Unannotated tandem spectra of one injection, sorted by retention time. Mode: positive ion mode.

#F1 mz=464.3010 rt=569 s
strong (>30%): 428.2802 109.1014 135.1170 446.2909 121.1014 151.1120 159.1171 171.1171 106.0500 107.0857 185.1328 241.1955 173.1328 145.1015 147.1170 133.1014 346.2384 95.0857

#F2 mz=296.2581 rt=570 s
strong (>30%): 278.2474 81.0700
medium (5-30%): 95.0857 121.1013 109.1014 93.0701 79.0547 119.0856 107.0859 86.0604 91.0546 204.1106 247.1331 222.1218 176.1152 261.1473 133.1016 159.1177

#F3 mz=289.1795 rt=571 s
strong (>30%): 289.1796 151.0756 271.1693 231.1383 229.1227
medium (5-30%): 171.1169 175.0751 159.1172 187.1123 133.1014 215.1078 119.0858 173.0965 229.1582 211.1123 95.0856 243.1747 257.1176

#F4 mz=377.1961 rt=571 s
strong (>30%): 377.1943
medium (5-30%): 345.1699 285.1485 359.1848 157.1019 299.1640 107.0854 133.1011 243.1393 317.1750 345.2076 109.1014 109.0652 119.0853 173.1324 169.1012 271.1680 159.1173

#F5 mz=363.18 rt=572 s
strong (>30%): 363.1784
medium (5-30%): 331.1848 331.1593 313.1794 285.1485 243.1380 303.1590 157.1014 285.1841 257.1535 199.1115 271.1348 225.1280 229.1225 119.0858 95.0858 197.1335 345.2061

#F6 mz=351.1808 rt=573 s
strong (>30%): 351.1812
medium (5-30%): 251.1277 319.1556 159.1171 301.1446 291.1603 259.1328 273.1511 107.0859 83.0495 121.1016 185.1326 119.0858 333.1716 213.1280 171.1175 273.1855 145.1016

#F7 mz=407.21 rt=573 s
strong (>30%): 407.2103
medium (5-30%): 200.0709 329.1748 157.1018 95.0856 375.1796 93.0701 269.1534 297.1483 389.1953 107.0856 347.1860 133.1012 159.1171 123.0806 109.1013 315.1586 109.0649

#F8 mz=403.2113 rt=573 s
strong (>30%): 403.2104
medium (5-30%): 371.1850 385.1965 121.1010 343.1904 171.1171 105.0699 311.1641 133.1015 385.2393 107.0856 95.0857 119.0857 95.0493 353.1747 251.1433 93.0701 325.1795

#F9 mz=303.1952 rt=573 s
strong (>30%): 303.1949
medium (5-30%): 285.1842 243.1384 285.1482 119.0857 123.0805 151.0758 271.1330 95.0856 229.1227 171.1170 159.1170 201.1278 225.1286 133.1014 145.1014 185.1327 197.1325

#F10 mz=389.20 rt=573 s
strong (>30%): 389.1944
medium (5-30%): 371.2238 329.1747 371.1817 357.1723 311.1641 95.0856 133.1014 107.0855 121.1015 81.0702 119.0857 357.2072 145.1018 109.1015 161.0963 339.1586 283.1692

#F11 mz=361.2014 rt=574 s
strong (>30%): 361.2011
medium (5-30%): 329.1752 301.1798 283.1694 311.1638 343.1913 133.1010 255.1386 107.0858 171.1170 121.1013 199.1122 145.1018 119.0858 269.1543 157.1013 223.1488 213.1275

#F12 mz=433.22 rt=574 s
strong (>30%): 401.1983 133.1013 95.0856 119.0856 401.1549 157.1017 145.1017 135.0805 121.1012 109.0650 355.1905 107.0857 93.0699 81.0702 373.2018 341.1755 123.0807 109.1013

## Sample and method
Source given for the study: environmental samples
Mass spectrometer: Q Exactive
Study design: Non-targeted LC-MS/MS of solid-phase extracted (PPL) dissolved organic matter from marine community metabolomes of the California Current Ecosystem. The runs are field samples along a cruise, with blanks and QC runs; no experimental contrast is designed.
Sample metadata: latitude and longitude as deposited: 34.85 N, 121.45 W; extract: PPL solid-phase extraction, methanol elution; method: C18 reverse phase, positive ESI, Q Exactive; material: seawater dissolved organic matter
Dataset: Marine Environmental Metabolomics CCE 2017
